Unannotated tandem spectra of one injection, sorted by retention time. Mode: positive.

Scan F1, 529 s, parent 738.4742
101.0694 | 26; 139.0753 | 39; 140.0680 | 17; 151.1132 | 36; 183.1029 | 18; 183.1378 | 28; 193.1207 | 20; 195.0979 | 29
221.1468 | 17; 227.1271 | 36; 283.2647 | 19; 293.2049 | 25; 323.1531 | 17; 325.1694 | 17; 389.2661 | 19; 393.2271 | 32
401.2430 | 18; 413.2368 | 18; 419.2419 | 21; 437.2147 | 25; 523.3147 | 21; 533.3456 | 18; 547.3580 | 43; 581.3270 | 19
695.4380 | 19; 735.4866 | 201; 736.4647 | 137; 738.4748 | 999

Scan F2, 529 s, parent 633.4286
109.1009 | 34; 135.1143 | 32; 167.1089 | 32; 209.0774 | 25; 239.1230 | 26; 311.2931 | 24; 316.1583 | 23; 317.1190 | 31
317.1750 | 28; 317.2064 | 43; 319.1841 | 29; 321.1739 | 25; 321.2441 | 37; 331.1922 | 26; 333.1700 | 193; 334.1738 | 45
335.1793 | 39; 335.2093 | 24; 378.2462 | 24; 475.3477 | 25; 490.2607 | 26; 519.3406 | 27; 573.3755 | 31; 575.3615 | 25
587.3820 | 23; 630.4042 | 151; 631.4147 | 834; 633.4313 | 999

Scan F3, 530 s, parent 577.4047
147.1168 | 25; 151.0728 | 24; 151.1130 | 34; 180.9864 | 25; 203.1048 | 22; 209.1148 | 23; 223.1468 | 24; 227.1291 | 29
235.1431 | 30; 259.1639 | 26; 262.9949 | 42; 263.1586 | 53; 267.1245 | 25; 275.1252 | 31; 277.1368 | 31; 277.1794 | 23
313.2735 | 34; 319.0606 | 25; 319.1912 | 33; 323.1499 | 30; 333.1993 | 38; 401.2688 | 24; 431.2397 | 30; 459.3035 | 37
521.3419 | 23; 574.3813 | 151; 575.3902 | 448; 577.4050 | 999

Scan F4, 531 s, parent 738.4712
125.0999 | 40; 133.0991 | 32; 135.1187 | 26; 149.0957 | 26; 163.1098 | 25; 167.1092 | 35; 171.1010 | 32; 195.1034 | 26
209.1161 | 25; 227.1254 | 34; 245.1491 | 31; 255.1257 | 40; 347.2380 | 26; 365.2038 | 32; 365.2829 | 31; 437.2209 | 33
439.2364 | 28; 621.4313 | 27; 735.5175 | 526; 736.4305 | 171; 736.4916 | 221; 736.5245 | 265; 738.4724 | 999

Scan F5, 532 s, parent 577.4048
125.0947 | 44; 177.0878 | 23; 195.0991 | 24; 199.1113 | 21; 249.2041 | 21; 262.9958 | 33; 263.1603 | 46; 273.1384 | 21
277.1412 | 30; 277.1742 | 24; 279.1633 | 34; 305.1795 | 21; 333.2100 | 58; 517.3100 | 29; 574.3730 | 114; 575.3891 | 445
577.4061 | 999

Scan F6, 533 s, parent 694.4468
107.0857 | 16; 109.1002 | 18; 125.0964 | 16; 145.1016 | 20; 149.0932 | 18; 155.1096 | 18; 199.1328 | 16; 207.1007 | 17
227.1295 | 35; 233.1543 | 25; 283.2613 | 19; 303.1618 | 16; 351.1746 | 17; 379.2069 | 15; 393.2240 | 25; 565.3593 | 17
581.3460 | 16; 633.4186 | 19; 645.4298 | 17; 647.4839 | 15; 650.9135 | 15; 691.3685 | 38; 691.4481 | 212; 691.4934 | 346
692.3555 | 20; 692.4406 | 78; 692.4936 | 186; 694.4489 | 999

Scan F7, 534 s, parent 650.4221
125.0975 | 11; 177.1127 | 10; 181.1224 | 12; 213.1167 | 13; 280.1572 | 11; 283.2673 | 11; 305.1775 | 10; 323.1831 | 11
347.2189 | 14; 351.2154 | 11; 361.2385 | 11; 377.2130 | 15; 399.2394 | 12; 409.2856 | 11; 421.2604 | 11; 464.2954 | 11
531.3564 | 29; 533.3467 | 13; 589.3441 | 11; 631.4253 | 13; 646.8939 | 12; 647.3258 | 14; 647.4160 | 160; 647.4671 | 276
648.4231 | 88; 648.4752 | 119; 648.8718 | 12; 650.4216 | 999

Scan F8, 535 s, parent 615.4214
89.0613 | 64; 107.0859 | 54; 139.0739 | 43; 181.0844 | 62; 235.1278 | 49; 313.1410 | 49; 315.1580 | 90; 317.1714 | 999
318.1763 | 119; 319.1806 | 44; 321.2388 | 112; 331.1884 | 46; 612.4116 | 823; 612.9159 | 599; 613.4062 | 528; 613.8894 | 121
615.4176 | 719

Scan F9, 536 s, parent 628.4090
121.1041 | 14; 123.0429 | 23; 151.0738 | 15; 163.0741 | 14; 171.1109 | 19; 179.1095 | 14; 195.1050 | 13; 211.0981 | 21
227.1364 | 15; 283.2661 | 18; 287.1678 | 15; 313.2677 | 13; 316.1675 | 12; 317.2063 | 14; 321.2372 | 24; 331.1525 | 18
331.1843 | 16; 333.1711 | 58; 359.2188 | 20; 371.2066 | 12; 447.2752 | 15; 515.3297 | 13; 625.0367 | 32; 625.3253 | 25
625.4041 | 55; 625.4753 | 12; 626.4021 | 18; 628.4069 | 999

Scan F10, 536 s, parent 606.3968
125.0948 | 15; 133.0866 | 26; 139.0735 | 15; 155.1021 | 13; 165.0921 | 15; 177.1113 | 23; 193.1223 | 25; 200.9488 | 12
201.1608 | 15; 211.1368 | 14; 223.0937 | 16; 251.1243 | 19; 279.1205 | 17; 283.2651 | 29; 291.1555 | 28; 291.1954 | 21
305.1792 | 15; 307.1873 | 22; 333.1994 | 13; 349.2386 | 14; 359.2194 | 16; 491.3334 | 16; 505.2943 | 13; 603.3954 | 148
603.4401 | 331; 604.3865 | 84; 604.4403 | 131; 606.3947 | 999

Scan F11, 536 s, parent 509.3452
95.0852 | 74; 107.0865 | 52; 109.0982 | 100; 123.0801 | 69; 125.0617 | 50; 133.1028 | 47; 147.0825 | 46; 151.1094 | 66
197.0785 | 247; 223.0924 | 48; 263.1309 | 47; 313.2721 | 178; 327.2636 | 44; 463.3422 | 49; 506.2932 | 62; 506.3487 | 155
507.3578 | 348; 507.4492 | 52; 509.3452 | 999

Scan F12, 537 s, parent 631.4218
301.2137 | 34; 317.1770 | 23; 331.1581 | 28; 331.1958 | 20; 333.1689 | 76; 359.2197 | 26; 606.3953 | 31; 628.4091 | 999
628.9103 | 579; 629.4076 | 587; 629.9133 | 74; 631.4205 | 550

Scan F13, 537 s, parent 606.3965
109.0676 | 12; 109.1020 | 13; 123.0804 | 15; 139.0772 | 15; 151.1147 | 14; 179.0677 | 11; 195.0984 | 11; 249.1494 | 14
263.1607 | 14; 277.1453 | 17; 283.2656 | 12; 305.1407 | 14; 305.1749 | 33; 307.1857 | 21; 309.1780 | 12; 317.1677 | 25
325.1628 | 12; 338.2031 | 12; 363.2155 | 19; 375.2064 | 14; 449.2499 | 12; 487.3038 | 25; 491.3448 | 19; 517.3152 | 13
549.3717 | 14; 603.4393 | 305; 604.4432 | 136; 606.3950 | 999

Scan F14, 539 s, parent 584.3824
85.1022 | 19; 89.0606 | 16; 109.1026 | 38; 121.0634 | 33; 121.1029 | 19; 123.0767 | 21; 125.0997 | 20; 127.1114 | 16
139.0739 | 30; 151.1104 | 24; 153.0916 | 18; 161.0965 | 29; 181.0826 | 28; 209.0751 | 18; 255.2352 | 22; 261.1453 | 31
277.1395 | 21; 279.1227 | 20; 317.1715 | 32; 319.2297 | 19; 551.4396 | 17; 558.0125 | 35; 581.4012 | 97; 582.3760 | 54
582.4258 | 44; 584.3818 | 999

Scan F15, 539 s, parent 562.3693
133.0863 | 35; 163.0784 | 19; 181.0807 | 21; 223.0993 | 20; 233.1149 | 19; 235.1312 | 21; 251.1249 | 19; 261.1463 | 80
262.1521 | 23; 263.1589 | 42; 267.1618 | 18; 275.0872 | 19; 281.3016 | 22; 282.2797 | 175; 283.2821 | 21; 299.3098 | 52
309.3264 | 29; 310.3079 | 125; 321.2381 | 21; 327.3362 | 34; 403.2771 | 18; 447.2769 | 22; 559.1337 | 29; 559.4152 | 359
560.1401 | 21; 560.3641 | 63; 560.4186 | 181; 562.3695 | 999

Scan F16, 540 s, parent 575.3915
121.1016 | 53; 123.0406 | 26; 137.0593 | 30; 197.0789 | 24; 235.1339 | 24; 251.1281 | 25; 263.1283 | 24; 263.1623 | 44
271.1390 | 24; 275.1231 | 72; 277.1401 | 45; 279.1606 | 56; 319.1887 | 28; 321.2473 | 24; 341.3029 | 25; 401.2946 | 26
427.3594 | 24; 459.3076 | 33; 533.3757 | 38; 535.3354 | 62; 540.3582 | 51; 541.2969 | 69; 541.8643 | 24; 572.3693 | 53
573.3749 | 301; 575.3912 | 999

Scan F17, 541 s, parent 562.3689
155.1068 | 25; 157.1033 | 21; 211.0957 | 34; 233.1145 | 36; 261.1479 | 165; 262.1453 | 23; 267.2624 | 25; 281.2945 | 32
282.2792 | 230; 283.2876 | 22; 299.3080 | 40; 310.3117 | 180; 311.3158 | 37; 319.1905 | 21; 327.3343 | 66; 403.2764 | 26
503.2933 | 24; 515.3696 | 23; 519.3045 | 28; 519.3746 | 27; 559.1311 | 199; 559.1922 | 22; 559.4125 | 287; 560.1343 | 150
560.3600 | 78; 560.4207 | 137; 562.3691 | 999

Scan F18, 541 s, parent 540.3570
95.0857 | 33; 155.1057 | 34; 166.0950 | 23; 193.0853 | 32; 211.0942 | 44; 223.0629 | 35; 225.0420 | 51; 226.0481 | 25
256.2670 | 29; 263.1661 | 24; 266.9998 | 51; 267.9977 | 33; 285.0061 | 56; 299.0610 | 32; 311.2897 | 32; 327.2563 | 26
355.0714 | 68; 356.0715 | 28; 371.1001 | 33; 393.2245 | 95; 394.2240 | 26; 537.2699 | 34; 537.3461 | 118; 537.3723 | 145
537.6083 | 33; 538.3446 | 86; 538.5844 | 29; 540.3557 | 999

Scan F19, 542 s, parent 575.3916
97.1009 | 25; 123.0788 | 33; 142.0930 | 23; 261.1454 | 31; 267.1204 | 46; 275.1642 | 28; 305.1701 | 24; 540.3521 | 45
540.8566 | 37; 541.2833 | 52; 572.3700 | 51; 573.3766 | 241; 575.3904 | 999

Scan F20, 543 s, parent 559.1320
123.0414 | 54; 163.1114 | 54; 209.1196 | 64; 223.0635 | 66; 249.1087 | 49; 261.1457 | 296; 283.2650 | 64; 301.1634 | 62
313.2761 | 141; 321.2375 | 95; 348.2633 | 65; 357.0672 | 52; 403.2484 | 58; 411.3649 | 170; 419.2747 | 56; 431.2821 | 52
557.3694 | 247; 559.1299 | 999

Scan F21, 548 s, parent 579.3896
97.1031 | 30; 123.0429 | 29; 173.1342 | 37; 177.0886 | 37; 179.1044 | 28; 207.1060 | 34; 215.0664 | 34; 233.0770 | 60
249.1153 | 31; 251.1259 | 59; 265.1079 | 37; 267.1200 | 52; 289.1072 | 60; 313.2803 | 44; 323.1458 | 33; 323.1768 | 37
337.2348 | 31; 423.2307 | 43; 439.2325 | 29; 521.3475 | 56; 523.3600 | 59; 545.3428 | 382; 546.3444 | 58; 561.3966 | 30
575.3845 | 34; 576.3986 | 157; 577.4041 | 679; 579.3890 | 999

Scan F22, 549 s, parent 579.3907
139.0367 | 34; 233.0784 | 136; 234.0802 | 45; 237.1104 | 41; 265.1027 | 55; 267.1223 | 44; 277.1791 | 37; 289.1010 | 53
295.1472 | 56; 313.2754 | 37; 323.1503 | 41; 423.2389 | 38; 519.3560 | 38; 523.3583 | 165; 539.3250 | 43; 545.3399 | 549
546.3476 | 175; 563.4360 | 34; 576.3958 | 314; 577.3077 | 90; 577.3987 | 999; 579.3891 | 904

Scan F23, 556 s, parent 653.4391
99.0460 | 46; 149.0962 | 54; 165.0966 | 54; 211.0937 | 79; 283.2579 | 48; 311.3013 | 46; 421.2587 | 64; 427.3602 | 50
505.3461 | 62; 565.3706 | 57; 650.4279 | 329; 651.4195 | 471; 651.4484 | 564; 653.4376 | 999

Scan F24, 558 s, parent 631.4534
93.0710 | 104; 105.0693 | 149; 167.1060 | 145; 195.0998 | 138; 227.1275 | 163; 255.1228 | 102; 263.1305 | 147; 317.1714 | 267
333.2047 | 97; 335.1819 | 97; 379.1711 | 102; 427.3630 | 131; 473.3070 | 116; 615.4219 | 116; 628.4104 | 150; 629.4091 | 999

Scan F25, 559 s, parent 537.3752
97.1007 | 53; 149.1329 | 52; 163.1464 | 67; 181.0835 | 68; 223.0600 | 66; 235.1306 | 55; 249.1140 | 74; 253.1055 | 70
255.1133 | 55; 267.1107 | 69; 282.2801 | 103; 534.3492 | 59; 534.3893 | 165; 535.3616 | 489; 537.3749 | 999

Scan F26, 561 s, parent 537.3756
157.1235 | 50; 179.1077 | 81; 211.0921 | 149; 281.2990 | 66; 282.2777 | 109; 309.2816 | 72; 469.3136 | 52; 534.3854 | 186
535.3656 | 451; 537.3760 | 999

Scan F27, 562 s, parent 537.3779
109.0679 | 57; 113.0583 | 57; 131.0893 | 54; 211.0931 | 225; 251.1239 | 61; 256.2666 | 63; 279.1568 | 51; 282.2795 | 114
327.2921 | 70; 534.3782 | 176; 535.2596 | 58; 535.3630 | 521; 537.3762 | 999

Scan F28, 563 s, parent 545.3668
95.0509 | 82; 109.1014 | 61; 223.0969 | 103; 249.1453 | 87; 321.2372 | 68; 524.3368 | 67; 543.3668 | 137; 545.3673 | 999

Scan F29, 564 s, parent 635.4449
99.0451 | 47; 111.0796 | 59; 123.0805 | 46; 125.0564 | 58; 153.0909 | 42; 165.0940 | 57; 221.0762 | 42; 283.2607 | 114
307.1928 | 53; 311.2946 | 90; 349.1589 | 53; 381.1897 | 46; 632.4207 | 305; 633.4325 | 918; 635.4470 | 999

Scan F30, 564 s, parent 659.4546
129.0714 | 71; 171.1017 | 93; 195.1020 | 68; 213.1145 | 104; 227.1264 | 81; 305.1807 | 105; 313.2763 | 70; 315.1565 | 83
333.1676 | 184; 347.2184 | 77; 363.2076 | 65; 383.2113 | 152; 447.2977 | 66; 603.3783 | 66; 639.4522 | 70; 656.4313 | 84
657.4311 | 623; 659.4484 | 999

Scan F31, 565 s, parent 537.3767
109.1061 | 29; 123.0421 | 45; 163.1110 | 32; 193.1210 | 29; 197.0814 | 33; 209.0814 | 58; 235.1280 | 32; 239.2365 | 31
282.2784 | 62; 311.2927 | 29; 327.2891 | 33; 335.1847 | 29; 534.3820 | 131; 535.3657 | 356; 537.3770 | 999

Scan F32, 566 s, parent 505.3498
109.1001 | 11; 193.0809 | 10; 193.1249 | 11; 209.1182 | 10; 249.1150 | 20; 250.1139 | 10; 427.3343 | 10; 445.3620 | 15
502.4050 | 14; 503.3259 | 45; 505.3499 | 999

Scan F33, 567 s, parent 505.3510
95.0857 | 9; 107.0862 | 11; 109.1014 | 10; 184.8909 | 12; 223.0934 | 10; 224.1261 | 9; 249.1101 | 20; 502.3923 | 11
503.3143 | 35; 503.3607 | 32; 505.3495 | 999

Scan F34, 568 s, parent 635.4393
147.1154 | 56; 237.1076 | 58; 251.0917 | 56; 267.1220 | 50; 283.2635 | 266; 311.2971 | 175; 312.2982 | 95; 377.1976 | 107
447.3217 | 306; 449.3217 | 51; 475.3362 | 64; 519.3560 | 80; 632.4226 | 308; 633.4359 | 999; 633.9225 | 83; 635.4380 | 839

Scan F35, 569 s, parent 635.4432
119.0879 | 44; 225.1176 | 49; 225.1655 | 41; 283.2655 | 241; 311.2967 | 201; 351.1853 | 94; 383.2115 | 40; 387.2458 | 66
447.3277 | 87; 448.3242 | 47; 632.4418 | 128; 633.3091 | 40; 633.4324 | 780; 633.9175 | 59; 635.4429 | 999

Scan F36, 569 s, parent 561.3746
157.1221 | 42; 175.1131 | 39; 179.0699 | 41; 233.1159 | 198; 249.1080 | 238; 261.1436 | 59; 263.1609 | 182; 264.1661 | 40
265.1434 | 54; 281.2964 | 77; 282.2798 | 585; 299.3132 | 63; 305.1350 | 65; 309.3247 | 129; 310.3119 | 604; 313.2754 | 67
319.2241 | 158; 327.3393 | 72; 328.3446 | 59; 349.2750 | 87; 387.2525 | 109; 505.3539 | 57; 558.3848 | 42; 559.3911 | 377
559.5184 | 47; 561.3752 | 999

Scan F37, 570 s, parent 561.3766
123.0405 | 26; 219.0633 | 31; 221.1186 | 30; 233.1158 | 38; 235.0950 | 24; 249.1087 | 197; 263.1620 | 215; 264.1642 | 40
267.2686 | 24; 281.2976 | 61; 282.2803 | 309; 283.2848 | 33; 299.3071 | 87; 305.1276 | 35; 309.1713 | 32; 309.3279 | 66
310.3132 | 224; 313.2703 | 25; 319.2214 | 74; 327.3365 | 75; 349.2723 | 47; 387.2489 | 75; 388.2672 | 37; 494.3523 | 25
501.3753 | 25; 559.3963 | 157; 559.5149 | 45; 561.3764 | 999

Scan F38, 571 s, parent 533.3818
184.8917 | 38; 197.0777 | 35; 221.0784 | 33; 235.1322 | 32; 249.1121 | 56; 449.3208 | 39; 473.3573 | 38; 530.3472 | 35
531.3638 | 396; 533.3812 | 999

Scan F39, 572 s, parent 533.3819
123.0417 | 34; 177.0912 | 31; 197.0786 | 42; 211.0921 | 47; 249.1144 | 33; 250.1122 | 36; 251.0895 | 32; 251.1231 | 32
349.2784 | 35; 387.2431 | 37; 449.3205 | 34; 473.3616 | 91; 475.3890 | 30; 530.3558 | 47; 531.3630 | 416; 531.4343 | 96
533.3821 | 999

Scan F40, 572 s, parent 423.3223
109.1033 | 41; 123.1148 | 44; 136.1216 | 40; 189.0031 | 43; 279.1549 | 48; 321.1361 | 61; 421.2165 | 101; 423.3246 | 999

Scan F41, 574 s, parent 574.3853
177.0904 | 35; 181.0872 | 48; 237.1072 | 39; 249.1426 | 44; 261.1540 | 38; 263.1623 | 57; 295.1541 | 38; 317.1755 | 68
318.1795 | 43; 319.1881 | 32; 321.1669 | 50; 505.3661 | 33; 553.3626 | 31; 571.4234 | 207; 572.0330 | 36; 572.3777 | 47
572.4171 | 86; 574.3831 | 999

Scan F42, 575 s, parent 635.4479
123.0440 | 21; 283.2643 | 69; 311.2979 | 47; 323.1755 | 22; 329.2476 | 23; 333.1711 | 32; 349.1631 | 51; 477.3535 | 22
615.4248 | 23; 632.4241 | 47; 633.1483 | 999; 633.3190 | 21; 633.4340 | 586; 635.4477 | 716

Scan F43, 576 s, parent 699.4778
123.0421 | 68; 125.0953 | 43; 138.0624 | 40; 197.0804 | 74; 209.0774 | 64; 235.1001 | 39; 245.1411 | 43; 267.1157 | 40
295.1570 | 57; 307.1895 | 39; 311.2962 | 67; 313.2726 | 45; 397.2283 | 58; 399.2037 | 43; 401.2311 | 557; 402.2301 | 70
509.3896 | 45; 609.4476 | 195; 610.4512 | 81; 635.4421 | 74; 696.4715 | 206; 697.3810 | 47; 697.4655 | 311; 699.4752 | 999

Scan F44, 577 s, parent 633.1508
124.0482 | 29; 133.1036 | 23; 179.0684 | 25; 247.1355 | 21; 283.2598 | 20; 285.0159 | 25; 286.0117 | 22; 287.0053 | 29
295.9988 | 21; 301.0601 | 21; 305.1667 | 30; 311.2929 | 28; 317.1695 | 31; 349.1595 | 48; 351.1715 | 25; 355.0661 | 25
357.0697 | 78; 358.0661 | 26; 373.1014 | 35; 377.1936 | 24; 405.3048 | 26; 409.3532 | 21; 573.3766 | 56; 629.4320 | 24
630.4122 | 75; 631.3289 | 26; 631.4224 | 182; 633.1497 | 999

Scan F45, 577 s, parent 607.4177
95.0859 | 54; 149.0974 | 45; 157.0986 | 40; 177.0938 | 48; 209.0773 | 49; 211.0933 | 57; 223.0658 | 45; 233.0737 | 42
266.9977 | 65; 283.2635 | 115; 299.0595 | 46; 349.1591 | 87; 355.0690 | 223; 356.0722 | 41; 371.1075 | 58; 449.3191 | 43
549.3787 | 65; 551.3892 | 66; 573.3746 | 290; 574.3752 | 91; 604.3483 | 56; 604.4292 | 170; 605.4048 | 968; 605.5139 | 55
607.4185 | 999

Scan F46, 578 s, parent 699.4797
95.0844 | 84; 123.0402 | 53; 125.0957 | 93; 167.1014 | 51; 189.1090 | 96; 197.0791 | 72; 209.0848 | 62; 209.1141 | 50
227.1279 | 232; 228.1293 | 80; 233.1189 | 58; 245.1358 | 51; 265.2490 | 55; 311.2960 | 97; 384.3220 | 154; 397.2256 | 57
401.2326 | 315; 401.3495 | 70; 402.2301 | 68; 415.2308 | 130; 509.3856 | 80; 609.4435 | 293; 610.4482 | 71; 679.4752 | 81
696.4669 | 134; 697.4641 | 182; 697.5151 | 138; 699.4784 | 999

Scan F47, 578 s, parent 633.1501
123.0401 | 49; 213.1588 | 39; 305.1698 | 43; 319.1869 | 41; 341.3128 | 46; 349.1625 | 94; 357.0654 | 75; 449.3308 | 43
477.3516 | 38; 573.3745 | 266; 574.3774 | 78; 577.4173 | 45; 630.4145 | 79; 631.4208 | 351; 633.1494 | 999

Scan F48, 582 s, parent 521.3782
105.0712 | 56; 184.8887 | 68; 209.1125 | 91; 211.0943 | 53; 265.1400 | 84; 298.3470 | 92; 518.3475 | 72; 519.2742 | 132
519.3683 | 999; 521.3800 | 974

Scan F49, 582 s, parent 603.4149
111.0809 | 26; 133.1071 | 24; 184.8881 | 25; 197.0783 | 24; 223.0929 | 24; 227.1279 | 22; 254.1468 | 22; 349.1675 | 29
477.3134 | 21; 533.3852 | 60; 601.4015 | 83; 601.4413 | 95; 603.4070 | 999

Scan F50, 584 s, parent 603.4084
105.0703 | 16; 137.0988 | 16; 140.0677 | 20; 147.1206 | 16; 209.0753 | 19; 233.1166 | 17; 235.1333 | 22; 237.1042 | 20
277.1749 | 17; 284.8160 | 21; 297.1821 | 22; 345.2109 | 16; 489.3437 | 32; 533.3760 | 31; 583.3804 | 21; 587.4023 | 24
600.4497 | 16; 601.4095 | 73; 603.4097 | 999

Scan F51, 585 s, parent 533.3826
171.0869 | 24; 184.8879 | 39; 195.0992 | 52; 229.1407 | 25; 237.1078 | 34; 249.1090 | 96; 251.1284 | 31; 282.2812 | 31
531.3633 | 190; 531.4387 | 51; 533.3816 | 999

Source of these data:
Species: Homo sapiens
Acquired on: maXis
Preparation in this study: C18 reversed-phase UPLC coupled to a Bruker Daltonics maXis Impact QTOF mass spectrometer for untargeted metabolomics.
Method: C18 RP-UPLC, Bruker maXis Impact
Dataset: ONR Fecal match - ONR Plasma match
MassIVE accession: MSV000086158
